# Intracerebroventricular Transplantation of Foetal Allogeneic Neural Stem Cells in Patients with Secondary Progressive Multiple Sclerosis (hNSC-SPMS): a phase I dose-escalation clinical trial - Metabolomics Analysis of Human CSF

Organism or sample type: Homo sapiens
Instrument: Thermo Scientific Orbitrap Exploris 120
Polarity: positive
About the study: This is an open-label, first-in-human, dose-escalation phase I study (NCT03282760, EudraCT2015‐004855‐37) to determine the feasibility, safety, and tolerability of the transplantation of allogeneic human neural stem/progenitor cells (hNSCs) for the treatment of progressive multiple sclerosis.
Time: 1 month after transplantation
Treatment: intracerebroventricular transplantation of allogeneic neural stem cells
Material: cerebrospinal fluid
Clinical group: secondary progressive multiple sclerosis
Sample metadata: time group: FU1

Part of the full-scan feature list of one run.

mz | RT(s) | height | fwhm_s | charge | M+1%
127.0867 | 219 | 5.4e4 | 3 | - | -
100.1123 | 219 | 6.9e4 | 15 | - | -
130.5334 | 219 | 5.0e4 | 2 | - | -
213.1418 | 220 | 7.9e4 | 10 | - | -
373.0980 | 220 | 3.8e5 | 5 | - | -
313.2738 | 220 | 2.1e5 | 1 | - | -
805.2452 | 220 | 2.1e5 | 1 | - | -
594.1589 | 220 | 1.3e5 | 2 | - | -
448.1176 | 220 | 7.8e4 | 1 | - | -
249.0585 | 220 | 6.2e4 | 5 | - | -
229.1410 | 220 | 6.0e4 | 8 | - | -
297.0825 | 220 | 7.1e5 | 4 | - | -
503.1080 | 220 | 4.9e5 | 4 | - | -
725.1632 | 220 | 4.5e5 | 3 | - | -
429.0888 | 220 | 3.9e5 | 3 | 1 | 30
389.1119 | 220 | 3.7e5 | 4 | - | -
917.1646 | 220 | 2.9e5 | 5 | 1 | 75
356.0690 | 220 | 2.7e5 | 2 | - | -
359.0285 | 220 | 2.5e5 | 4 | - | -
322.0777 | 220 | 2.3e5 | 4 | - | -
382.0445 | 220 | 1.9e5 | 2 | - | -
767.1619 | 220 | 1.7e5 | 3 | 1 | 71
224.0632 | 220 | 1.5e5 | 2 | - | -
751.1419 | 220 | 1.3e5 | 3 | - | -
299.0794 | 220 | 1.0e5 | 3 | - | -
391.1086 | 220 | 9.9e4 | 3 | - | -
745.1543 | 220 | 8.3e4 | 2 | - | -
116.1435 | 220 | 7.1e4 | 2 | - | -
727.1445 | 220 | 6.5e4 | 2 | - | -
780.1917 | 221 | 5.3e5 | 2 | - | -
849.1757 | 221 | 3.5e5 | 4 | 1 | 83
766.1651 | 221 | 2.0e5 | 4 | - | -
765.1597 | 221 | 1.7e5 | 4 | - | -
505.1050 | 221 | 1.6e5 | 3 | - | -
801.1575 | 221 | 1.4e5 | 4 | - | -
82.0526 | 221 | 7.1e4 | 2 | - | -
131.9037 | 221 | 5.9e4 | 6 | - | -
281.0513 | 221 | 2.3e5 | 3 | - | -
357.0670 | 221 | 1.7e5 | 4 | - | -
190.0714 | 221 | 1.0e5 | 2 | - | -
374.0976 | 221 | 7.7e4 | 3 | - | -
153.1385 | 221 | 5.9e4 | 5 | - | -
747.1552 | 221 | 5.4e4 | 3 | - | -
535.1706 | 221 | 2.3e5 | 3 | - | -
504.1078 | 221 | 1.8e5 | 4 | - | -
299.0617 | 221 | 5.6e5 | 4 | - | -
804.2456 | 221 | 4.6e5 | 2 | - | -
248.0589 | 221 | 4.5e5 | 4 | - | -
799.1595 | 221 | 4.1e5 | 5 | - | -
726.1665 | 221 | 3.8e5 | 3 | 1 | 48
447.1166 | 221 | 3.0e5 | 4 | - | -
308.0257 | 221 | 2.9e5 | 4 | - | -
298.0818 | 221 | 1.8e5 | 3 | - | -
167.0554 | 221 | 1.7e5 | 4 | - | -
790.2469 | 221 | 1.3e5 | 4 | - | -
301.0587 | 221 | 1.3e5 | 2 | - | -
390.1113 | 221 | 1.1e5 | 3 | - | -
808.2615 | 221 | 1.1e5 | 5 | - | -
747.1921 | 221 | 1.1e5 | 3 | - | -
149.0448 | 221 | 1.1e5 | 3 | - | -
415.0365 | 221 | 1.1e5 | 5 | - | -
852.1719 | 221 | 9.5e4 | 4 | 1 | 82
808.1689 | 221 | 9.5e4 | 4 | - | -
813.6186 | 222 | 8.1e4 | 2 | - | -
523.1329 | 222 | 7.3e4 | 2 | - | -
871.1586 | 222 | 1.0e5 | 4 | - | -
920.1587 | 222 | 8.0e4 | 2 | - | -
300.0610 | 222 | 7.4e4 | 2 | - | -
174.1277 | 222 | 1.7e5 | 7 | - | -
67.0416 | 222 | 1.0e5 | 3 | - | -
237.0805 | 222 | 5.7e4 | 2 | - | -
75.0998 | 222 | 4.8e4 | 2 | - | -
313.2739 | 223 | 2.6e5 | 1 | - | -
551.1654 | 223 | 1.1e5 | 1 | - | -
552.1663 | 223 | 7.0e4 | 1 | - | -
158.0964 | 223 | 1.1e5 | 25 | - | -
110.5218 | 223 | 6.9e4 | 2 | - | -
641.1347 | 223 | 6.8e4 | 1 | - | -
80.0495 | 223 | 7.3e5 | 23 | - | -
82.0482 | 223 | 6.0e4 | 3 | - | -
128.9044 | 223 | 5.2e4 | 1 | - | -
777.1363 | 224 | 2.4e5 | 2 | 1 | 71
732.2240 | 224 | 1.3e5 | 2 | 1 | 35
597.1171 | 224 | 9.5e4 | 1 | - | -
651.1459 | 224 | 7.1e4 | 1 | - | -
88.0758 | 224 | 6.7e4 | 5 | - | -
800.1204 | 224 | 6.4e4 | 1 | - | -
579.1062 | 224 | 6.3e4 | 2 | 1 | 48
912.1986 | 224 | 7.2e4 | 2 | - | -
114.0735 | 224 | 6.6e4 | 3 | - | -
799.1188 | 224 | 6.1e4 | 1 | - | -
745.1541 | 224 | 1.4e5 | 2 | - | -
808.2238 | 224 | 9.0e4 | 1 | 1 | 66
924.2708 | 224 | 6.3e4 | 6 | - | -
100.1123 | 224 | 5.8e4 | 5 | - | -
110.5210 | 224 | 5.7e4 | 3 | - | -
746.1546 | 224 | 1.1e5 | 2 | 1 | 59
845.1126 | 224 | 5.7e4 | 2 | 1 | 67
927.2493 | 224 | 5.4e4 | 2 | - | -
931.2021 | 225 | 1.1e5 | 4 | 1 | 89
110.5217 | 225 | 6.3e4 | 1 | - | -
113.0711 | 225 | 3.9e5 | 4 | - | -
87.0918 | 225 | 1.8e5 | 1 | - | -
217.1046 | 225 | 9.4e4 | 23 | - | -
841.1550 | 225 | 5.5e4 | 4 | 1 | 78
590.2672 | 225 | 2.3e5 | 2 | 1 | 37
83.0605 | 225 | 2.2e5 | 1 | - | -
229.1410 | 225 | 5.6e4 | 6 | - | -
389.1119 | 226 | 2.0e5 | 3 | - | -
243.9418 | 226 | 6.5e4 | 1 | - | -
447.9041 | 226 | 5.0e4 | 1 | - | -
833.0848 | 226 | 4.7e4 | 2 | - | -
184.9855 | 226 | 1.4e5 | 2 | - | -
611.1976 | 226 | 7.7e4 | 2 | - | -
127.0867 | 226 | 7.2e4 | 5 | - | -
656.2261 | 226 | 4.7e4 | 3 | - | -
809.0846 | 226 | 1.7e5 | 3 | - | -
150.1277 | 226 | 1.0e5 | 4 | - | -
383.2041 | 226 | 9.2e4 | 4 | - | -
261.1309 | 226 | 9.0e4 | 4 | - | -
771.5760 | 226 | 7.4e4 | 3 | - | -
638.1453 | 226 | 7.2e4 | 2 | - | -
829.5689 | 226 | 6.6e4 | 2 | 2 | 85
474.9402 | 226 | 6.5e4 | 3 | - | -
897.5553 | 226 | 5.6e4 | 1 | - | -
406.9526 | 226 | 5.4e4 | 3 | - | -
884.5478 | 226 | 5.3e4 | 2 | - | -
229.1367 | 226 | 4.7e4 | 2 | - | -
917.5326 | 226 | 4.6e4 | 2 | - | -
608.8773 | 227 | 6.6e5 | 2 | - | -
850.5551 | 227 | 6.0e5 | 2 | 1 | 47
472.9021 | 227 | 5.1e5 | 2 | - | -
707.1696 | 227 | 4.7e5 | 3 | 1 | 56
876.5709 | 227 | 4.1e5 | 2 | 1 | 46
795.5746 | 227 | 3.6e5 | 2 | 2 | 70
69.0447 | 227 | 2.6e5 | 6 | - | -
835.6041 | 227 | 1.9e5 | 2 | - | -
808.0768 | 227 | 1.8e5 | 2 | - | -
783.0694 | 227 | 1.7e5 | 3 | 1 | 32
856.5835 | 227 | 1.5e5 | 2 | 1 | 46
782.0616 | 227 | 1.4e5 | 2 | - | -
900.5710 | 227 | 1.4e5 | 2 | 1 | 63
820.5837 | 227 | 1.3e5 | 3 | 2 | 76
944.5585 | 227 | 1.3e5 | 2 | 1 | 47
795.2039 | 227 | 1.3e5 | 3 | 1 | 60
293.2086 | 227 | 1.2e5 | 2 | - | -
367.2456 | 227 | 1.1e5 | 2 | - | -
912.6833 | 227 | 8.2e4 | 2 | - | -
844.6979 | 227 | 6.9e4 | 1 | - | -
307.1880 | 227 | 6.6e4 | 2 | - | -
946.6790 | 227 | 5.6e4 | 1 | - | -
810.7033 | 227 | 5.5e4 | 1 | - | -
566.1764 | 227 | 4.7e4 | 2 | - | -
791.2491 | 227 | 4.6e4 | 4 | - | -
832.5834 | 227 | 6.9e5 | 3 | 1 | 54
216.9227 | 227 | 5.5e5 | 1 | - | -
420.8851 | 227 | 3.8e5 | 1 | - | -
488.8726 | 227 | 3.0e5 | 1 | - | -
352.8976 | 227 | 2.9e5 | 1 | - | -
135.0030 | 227 | 2.6e5 | 3 | - | -
794.5681 | 227 | 2.2e5 | 2 | 2 | 69
556.8602 | 227 | 2.1e5 | 1 | - | -
848.5392 | 227 | 2.0e5 | 2 | - | -
218.9197 | 227 | 2.0e5 | 1 | - | -
624.8477 | 227 | 2.0e5 | 1 | - | -
918.5418 | 227 | 1.9e5 | 2 | - | -
676.8648 | 227 | 1.8e5 | 2 | - | -
692.8349 | 227 | 1.7e5 | 1 | - | -
422.8821 | 227 | 1.4e5 | 1 | - | -
760.8227 | 227 | 1.3e5 | 1 | - | -
828.8110 | 227 | 1.1e5 | 1 | - | -
880.8273 | 227 | 1.1e5 | 2 | - | -
558.8569 | 227 | 9.7e4 | 1 | - | -
284.9102 | 227 | 9.6e4 | 2 | - | -
105.0425 | 227 | 9.6e4 | 3 | - | -
353.2663 | 227 | 9.4e4 | 2 | - | -
490.8696 | 227 | 9.2e4 | 2 | - | -
354.8948 | 227 | 8.5e4 | 1 | - | -
357.3013 | 227 | 7.7e4 | 2 | - | -
112.1123 | 227 | 7.7e4 | 2 | - | -
878.6921 | 227 | 7.5e4 | 1 | - | -
319.2245 | 227 | 7.5e4 | 3 | - | -
789.6196 | 227 | 7.5e4 | 2 | - | -
291.1931 | 227 | 7.2e4 | 3 | - | -
857.1856 | 227 | 5.5e4 | 2 | - | -
857.7051 | 227 | 5.1e4 | 1 | - | -
863.5606 | 227 | 5.1e4 | 2 | - | -
185.1148 | 227 | 4.8e4 | 2 | - | -
540.8897 | 227 | 6.9e5 | 2 | - | -
906.8263 | 227 | 6.0e5 | 1 | 1 | 15
521.1185 | 227 | 5.6e5 | 3 | 1 | 42
806.5677 | 227 | 4.5e5 | 2 | 1 | 66
124.0870 | 227 | 3.3e5 | 2 | - | -
693.1173 | 227 | 2.9e5 | 2 | 1 | 64
816.5886 | 227 | 2.1e5 | 2 | 1 | 58
88.1122 | 227 | 1.8e5 | 2 | - | -
411.0938 | 227 | 1.7e5 | 2 | 1 | 26
167.0555 | 227 | 1.4e5 | 1 | - | -
541.1213 | 227 | 1.2e5 | 2 | - | -
833.6509 | 227 | 1.1e5 | 2 | 1 | 69
785.0860 | 227 | 1.0e5 | 2 | - | -
874.5545 | 227 | 9.6e4 | 2 | 1 | 52
812.8384 | 227 | 9.1e4 | 1 | - | -
398.3406 | 227 | 7.8e4 | 2 | - | -
116.0820 | 227 | 7.2e4 | 2 | - | -
338.3418 | 227 | 7.1e4 | 2 | - | -
791.8455 | 227 | 7.0e4 | 1 | - | -
321.2400 | 227 | 6.9e4 | 2 | - | -
406.3379 | 227 | 6.1e4 | 2 | - | -
136.0619 | 227 | 5.3e4 | 2 | - | -
765.5609 | 227 | 5.3e4 | 1 | - | -
636.8806 | 227 | 5.2e4 | 1 | - | -
797.1622 | 227 | 5.4e5 | 3 | 1 | 70
768.5909 | 227 | 4.2e5 | 5 | - | -
834.6006 | 227 | 4.2e5 | 3 | - | -
790.5729 | 227 | 3.3e5 | 2 | - | -
688.1619 | 227 | 2.4e5 | 3 | 1 | 60
813.6204 | 227 | 1.6e5 | 2 | - | -
413.8850 | 227 | 1.5e5 | 1 | - | -
811.6697 | 227 | 1.4e5 | 2 | - | -
645.1870 | 227 | 1.3e5 | 1 | - | -
742.5749 | 227 | 1.3e5 | 2 | - | -
343.2116 | 227 | 1.2e5 | 2 | - | -
345.8976 | 227 | 1.1e5 | 2 | - | -
317.9027 | 227 | 1.1e5 | 1 | - | -
835.6675 | 227 | 1.1e5 | 2 | 1 | 52
561.0717 | 227 | 1.1e5 | 2 | - | -
796.6209 | 227 | 1.1e5 | 2 | - | -
283.2632 | 227 | 1.0e5 | 1 | - | -
118.1228 | 227 | 9.9e4 | 2 | - | -
818.6037 | 227 | 9.3e4 | 2 | - | -
753.5888 | 227 | 9.3e4 | 2 | - | -
429.0887 | 227 | 9.1e4 | 1 | - | -
249.9152 | 227 | 8.9e4 | 2 | - | -
785.6532 | 227 | 8.7e4 | 2 | - | -
800.0798 | 227 | 8.2e4 | 2 | 2 | 65
242.9255 | 227 | 7.8e4 | 3 | - | -
105.9538 | 228 | 5.7e5 | 2 | - | -
649.1248 | 228 | 4.8e5 | 1 | 1 | 45
145.9795 | 228 | 3.8e5 | 2 | - | -
734.5701 | 228 | 9.3e4 | 2 | - | -
119.0287 | 228 | 4.3e5 | 2 | - | -
230.1400 | 228 | 3.4e5 | 1 | - | -
130.1591 | 228 | 2.0e5 | 9 | - | -
147.9774 | 228 | 1.7e5 | 1 | - | -
420.2574 | 228 | 8.0e5 | 2 | - | -
332.9113 | 228 | 7.8e5 | 1 | - | -
73.5318 | 228 | 7.2e5 | 2 | - | -
118.0294 | 228 | 7.0e5 | 2 | - | -
479.7133 | 228 | 6.3e5 | 1 | 2 | 30
413.7798 | 228 | 6.3e5 | 2 | - | -
444.7638 | 228 | 5.9e5 | 3 | 2 | 56
291.8847 | 228 | 5.8e5 | 1 | - | -
95.0441 | 228 | 4.9e5 | 2 | - | -
290.8873 | 228 | 4.9e5 | 1 | - | -
331.9139 | 228 | 3.8e5 | 1 | - | -
264.8728 | 228 | 3.6e5 | 1 | - | -
492.7210 | 228 | 3.5e5 | 1 | - | -
68.4950 | 228 | 3.4e5 | 2 | - | -
123.0405 | 228 | 3.3e5 | 1 | - | -
313.9289 | 228 | 2.3e5 | 3 | - | -
187.9813 | 228 | 2.2e5 | 2 | - | -
501.2354 | 228 | 2.1e5 | 1 | - | -
296.0380 | 228 | 7.5e5 | 2 | - | -
132.0352 | 228 | 7.1e5 | 1 | - | -
169.9772 | 228 | 7.0e5 | 1 | - | -
157.9738 | 228 | 6.9e5 | 2 | - | -
107.0199 | 228 | 6.9e5 | 6 | - | -
117.5301 | 228 | 6.8e5 | 3 | - | -
480.2235 | 228 | 6.7e5 | 1 | - | -
142.9911 | 228 | 6.6e5 | 1 | - | -
130.0349 | 228 | 6.4e5 | 2 | - | -
188.0003 | 228 | 6.3e5 | 2 | - | -
226.0121 | 228 | 6.2e5 | 1 | - | -
188.9785 | 228 | 6.1e5 | 2 | - | -
133.5301 | 228 | 5.5e5 | 2 | - | -
183.9822 | 228 | 5.5e5 | 2 | - | -
505.7292 | 228 | 5.4e5 | 1 | - | -
154.4856 | 228 | 5.2e5 | 2 | - | -
419.7660 | 228 | 5.1e5 | 3 | - | -
157.9885 | 228 | 4.9e5 | 2 | - | -
94.5455 | 228 | 4.9e5 | 2 | - | -
303.9041 | 228 | 4.8e5 | 1 | - | -
122.9639 | 228 | 4.6e5 | 3 | - | -
307.8999 | 228 | 4.6e5 | 1 | - | -
155.9874 | 228 | 4.5e5 | 3 | - | -
117.9596 | 228 | 4.1e5 | 13 | - | -
143.9809 | 228 | 4.1e5 | 1 | - | -
133.0327 | 228 | 3.8e5 | 2 | - | -
800.5523 | 228 | 3.8e5 | 1 | - | -
213.9462 | 228 | 3.7e5 | 5 | - | -
201.9909 | 228 | 3.6e5 | 3 | - | -
497.7307 | 228 | 3.5e5 | 2 | - | -
413.2665 | 228 | 3.5e5 | 3 | - | -
155.9744 | 228 | 3.4e5 | 2 | - | -
208.0152 | 228 | 3.4e5 | 2 | - | -
259.0286 | 228 | 3.4e5 | 3 | - | -
92.5036 | 228 | 3.3e5 | 3 | - | -
161.9952 | 228 | 3.3e5 | 4 | - | -
506.7327 | 228 | 3.3e5 | 1 | - | -
94.5468 | 228 | 3.2e5 | 2 | - | -
100.9320 | 228 | 3.2e5 | 3 | - | -
96.9609 | 228 | 3.1e5 | 4 | - | -
415.2612 | 228 | 3.0e5 | 3 | - | -
228.0076 | 228 | 2.9e5 | 2 | - | -
405.7504 | 228 | 2.9e5 | 3 | - | -
206.0175 | 228 | 2.6e5 | 1 | - | -
160.9696 | 228 | 2.5e5 | 5 | - | -
312.9431 | 228 | 2.5e5 | 1 | - | -
860.5097 | 228 | 2.3e5 | 3 | - | -
479.7234 | 228 | 2.3e5 | 2 | - | -
224.9885 | 228 | 2.3e5 | 5 | - | -
400.7659 | 228 | 2.2e5 | 2 | - | -
417.8468 | 228 | 2.2e5 | 1 | - | -
506.3609 | 228 | 1.9e5 | 4 | - | -
131.0335 | 228 | 1.8e5 | 5 | - | -
119.5280 | 229 | 7.3e5 | 2 | - | -
102.5357 | 229 | 6.6e5 | 2 | - | -
200.9957 | 229 | 6.4e5 | 5 | - | -
302.9162 | 229 | 6.4e5 | 3 | - | -
167.9863 | 229 | 5.7e5 | 2 | - | -
784.5858 | 229 | 5.7e5 | 4 | 1 | 57
77.5003 | 229 | 5.7e5 | 2 | - | -
158.9861 | 229 | 5.6e5 | 7 | - | -
406.2503 | 229 | 5.4e5 | 2 | - | -
113.5185 | 229 | 5.2e5 | 1 | - | -
125.5356 | 229 | 4.8e5 | 2 | - | -
478.3296 | 229 | 4.7e5 | 3 | - | -
145.9544 | 229 | 4.3e5 | 2 | - | -
128.9509 | 229 | 4.2e5 | 1 | - | -
413.7559 | 229 | 4.1e5 | 2 | 2 | 54
248.1476 | 229 | 4.1e5 | 2 | - | -
432.2899 | 229 | 3.7e5 | 3 | - | -
424.7773 | 229 | 3.7e5 | 2 | - | -
432.2658 | 229 | 3.3e5 | 2 | - | -
175.4918 | 229 | 3.1e5 | 4 | - | -
177.9813 | 229 | 3.0e5 | 3 | - | -
354.9321 | 229 | 2.6e5 | 4 | - | -
483.2603 | 229 | 2.5e5 | 2 | - | -
456.1682 | 229 | 2.5e5 | 4 | - | -
163.4910 | 229 | 2.4e5 | 2 | - | -
83.0378 | 229 | 2.4e5 | 2 | - | -
127.9794 | 229 | 2.2e5 | 11 | - | -
169.0059 | 229 | 2.1e5 | 5 | - | -
67.9959 | 229 | 2.1e5 | 6 | - | -
69.4951 | 229 | 2.0e5 | 4 | - | -
398.7617 | 229 | 1.9e5 | 2 | - | -
153.9485 | 229 | 7.5e5 | 2 | - | -
338.9063 | 229 | 7.1e5 | 2 | - | -
100.0141 | 229 | 7.0e5 | 3 | - | -
131.0350 | 229 | 6.4e5 | 2 | - | -
406.7580 | 229 | 5.9e5 | 3 | - | -
101.5089 | 229 | 5.7e5 | 3 | - | -
299.8789 | 229 | 5.5e5 | 1 | - | -
340.9054 | 229 | 5.2e5 | 2 | - | -
406.2741 | 229 | 5.2e5 | 2 | - | -
139.0410 | 229 | 5.1e5 | 3 | - | -
297.8799 | 229 | 5.0e5 | 2 | - | -
108.5177 | 229 | 4.6e5 | 2 | - | -
398.7507 | 229 | 4.3e5 | 2 | - | -
114.5189 | 229 | 3.8e5 | 3 | - | -
414.2815 | 229 | 3.5e5 | 5 | - | -
399.7696 | 229 | 3.5e5 | 2 | - | -
129.5357 | 229 | 3.4e5 | 2 | - | -
399.7584 | 229 | 3.3e5 | 3 | - | -
185.9970 | 229 | 3.3e5 | 2 | - | -
108.0231 | 229 | 3.1e5 | 10 | - | -
769.5942 | 229 | 2.9e5 | 3 | - | -
69.9937 | 229 | 2.8e5 | 3 | - | -
391.2844 | 229 | 1.8e5 | 4 | - | -
413.2802 | 229 | 1.8e5 | 2 | - | -
702.2141 | 229 | 1.8e5 | 19 | - | -
133.9744 | 229 | 1.8e5 | 4 | - | -
333.0474 | 229 | 4.6e5 | 4 | 2 | 56
167.9634 | 229 | 4.5e5 | 2 | - | -
95.0030 | 229 | 3.8e5 | 3 | - | -
130.9582 | 229 | 3.8e5 | 3 | - | -
121.9580 | 229 | 3.5e5 | 2 | - | -
794.6063 | 229 | 3.4e5 | 4 | - | -
132.9552 | 229 | 3.1e5 | 2 | - | -
120.0256 | 229 | 2.9e5 | 2 | - | -
313.8938 | 229 | 2.9e5 | 2 | - | -
156.9889 | 229 | 2.7e5 | 5 | - | -
398.3407 | 229 | 2.4e5 | 4 | - | -
811.6699 | 229 | 2.2e5 | 2 | - | -
101.0119 | 229 | 2.1e5 | 2 | - | -
101.0103 | 229 | 1.8e5 | 2 | - | -
114.9643 | 230 | 7.9e5 | 14 | - | -
115.5174 | 230 | 3.0e5 | 3 | - | -
162.9844 | 230 | 2.9e5 | 2 | - | -
193.5039 | 230 | 2.2e5 | 2 | - | -
150.9958 | 230 | 2.2e5 | 8 | - | -
83.0605 | 230 | 1.5e5 | 5 | - | -
178.9907 | 230 | 5.1e5 | 5 | - | -
115.5162 | 230 | 4.5e5 | 2 | - | -
433.7993 | 230 | 4.4e5 | 4 | - | -
213.0113 | 230 | 2.6e5 | 2 | - | -
281.2477 | 230 | 1.8e5 | 2 | - | -
116.5243 | 230 | 7.9e5 | 6 | - | -
149.9880 | 230 | 4.5e5 | 6 | - | -
